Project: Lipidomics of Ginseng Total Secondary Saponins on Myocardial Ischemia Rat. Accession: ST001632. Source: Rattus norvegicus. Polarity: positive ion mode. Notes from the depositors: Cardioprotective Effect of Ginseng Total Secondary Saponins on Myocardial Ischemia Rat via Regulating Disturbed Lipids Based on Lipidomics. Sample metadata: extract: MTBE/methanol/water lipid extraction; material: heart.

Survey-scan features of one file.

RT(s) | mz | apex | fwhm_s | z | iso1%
198 | 679.511 | 3.6e4 | 5 | 1 | 40
198 | 701.493 | 2.4e4 | 7 | 1 | 39
198 | 696.537 | 8.4e3 | 5 | 1 | 46
204 | 814.577 | 2.2e4 | 6 | 1 | 48
204 | 792.595 | 1.3e4 | 6 | 1 | 46
210 | 927.661 | 1.0e4 | 4 | 1 | 67
235 | 415.168 | 2.2e4 | 5 | - | -
277 | 435.167 | 2.1e4 | 8 | 1 | 20
333 | 590.237 | 3.2e4 | 4 | 1 | 22
354 | 544.264 | 1.2e4 | 15 | - | -
355 | 783.426 | 1.3e4 | 8 | 1 | 41
356 | 545.259 | 1.8e4 | 14 | 1 | 27
357 | 543.261 | 4.5e4 | 14 | - | -
383 | 594.160 | 3.3e4 | 6 | 1 | 34
395 | 663.290 | 2.4e4 | 10 | 1 | 23
395 | 680.316 | 1.2e4 | 9 | - | -
398 | 440.337 | 1.3e4 | 7 | - | -
403 | 468.308 | 8.4e3 | 5 | - | -
406 | 620.295 | 4.5e4 | 16 | - | -
406 | 647.233 | 9.9e3 | 14 | - | -
407 | 603.269 | 9.5e4 | 16 | 1 | 26
407 | 625.251 | 3.6e4 | 17 | 1 | 29
409 | 621.299 | 1.4e4 | 16 | - | -
413 | 542.324 | 3.2e4 | 7 | 1 | 26
414 | 702.496 | 8.7e3 | 25 | - | -
416 | 468.309 | 1.5e4 | 7 | - | -
418 | 500.277 | 4.9e4 | 5 | 1 | 18
418 | 814.577 | 2.6e4 | 45 | 1 | 46
418 | 518.324 | 1.9e4 | 8 | 1 | 29
418 | 701.493 | 1.8e4 | 55 | - | -
418 | 792.595 | 1.1e4 | 49 | - | -
418 | 522.259 | 9.2e3 | 5 | - | -
419 | 614.330 | 4.1e4 | 7 | 1 | 30
419 | 597.303 | 1.8e4 | 6 | - | -
420 | 619.285 | 1.5e4 | 6 | - | -
421 | 662.329 | 1.1e4 | 7 | - | -
423 | 638.329 | 2.0e5 | 6 | 1 | 29
423 | 643.285 | 5.7e4 | 7 | 1 | 34
423 | 621.303 | 4.9e4 | 7 | 1 | 33
423 | 665.266 | 1.4e4 | 6 | - | -
423 | 603.292 | 1.1e4 | 6 | - | -
424 | 494.324 | 6.7e4 | 6 | 1 | 23
424 | 516.306 | 9.8e3 | 4 | - | -
426 | 592.264 | 9.7e3 | 6 | - | -
427 | 570.282 | 5.3e4 | 6 | 1 | 34
427 | 522.283 | 2.3e4 | 6 | - | -
428 | 500.277 | 3.1e4 | 7 | - | -
429 | 679.511 | 1.9e4 | 51 | - | -
429 | 568.265 | 1.7e4 | 4 | - | -
430 | 546.282 | 6.9e4 | 6 | 1 | 28
431 | 597.303 | 1.0e4 | 7 | - | -
432 | 614.330 | 3.0e4 | 7 | 1 | 39
432 | 619.285 | 1.4e4 | 6 | - | -
433 | 638.329 | 1.1e5 | 6 | 1 | 34
433 | 621.303 | 3.3e4 | 7 | 1 | 33
433 | 603.292 | 2.1e4 | 6 | - | -
434 | 643.284 | 3.6e4 | 7 | 1 | 35
434 | 482.324 | 1.0e4 | 5 | - | -
437 | 478.322 | 1.4e4 | 7 | - | -
439 | 526.314 | 2.4e4 | 6 | - | -
439 | 546.283 | 2.0e4 | 6 | - | -
439 | 509.287 | 1.8e4 | 6 | - | -
439 | 531.269 | 9.9e3 | 5 | - | -
443 | 590.321 | 1.0e5 | 5 | 1 | 32
445 | 568.340 | 1.3e6 | 5 | 1 | 30
445 | 542.322 | 2.1e5 | 5 | 1 | 35
445 | 1039.673 | 1.6e5 | 5 | - | -
446 | 520.340 | 4.3e6 | 5 | 1 | 24
446 | 1063.673 | 3.1e5 | 5 | 1 | 49
446 | 566.322 | 1.6e5 | 7 | - | -
447 | 544.353 | 3.1e4 | 7 | - | -
448 | 544.339 | 4.5e6 | 6 | 1 | 29
448 | 1069.626 | 3.4e5 | 4 | 1 | 56
448 | 1087.673 | 2.3e5 | 5 | 1 | 47
448 | 548.275 | 5.3e4 | 7 | - | -
449 | 526.293 | 1.4e6 | 6 | 1 | 31
449 | 1051.579 | 2.2e5 | 4 | 1 | 58
451 | 478.293 | 2.0e5 | 5 | - | -
452 | 1027.578 | 2.7e5 | 8 | 1 | 48
452 | 979.578 | 1.4e5 | 5 | - | -
453 | 503.296 | 4.7e5 | 7 | - | -
454 | 1003.578 | 6.1e5 | 5 | 1 | 47
454 | 569.343 | 1.3e5 | 5 | - | -
454 | 502.303 | 2.1e4 | 5 | - | -
455 | 524.275 | 9.0e4 | 6 | - | -
456 | 502.293 | 1.9e6 | 6 | - | -
456 | 1021.625 | 1.3e5 | 5 | 1 | 49
457 | 520.340 | 1.7e6 | 5 | 1 | 28
457 | 1045.625 | 1.6e5 | 14 | 1 | 60
457 | 542.321 | 6.1e4 | 5 | - | -
458 | 1063.673 | 7.7e4 | 5 | - | -
458 | 566.322 | 6.3e4 | 5 | - | -
458 | 1051.578 | 6.0e4 | 5 | - | -
458 | 544.354 | 1.5e4 | 5 | - | -
461 | 570.355 | 1.6e5 | 6 | 1 | 40
463 | 478.293 | 1.7e5 | 6 | - | -
463 | 979.578 | 1.3e5 | 5 | 1 | 64
463 | 1025.560 | 2.7e4 | 4 | - | -
464 | 502.293 | 2.3e6 | 5 | 1 | 26
464 | 1003.578 | 5.5e5 | 5 | 1 | 58
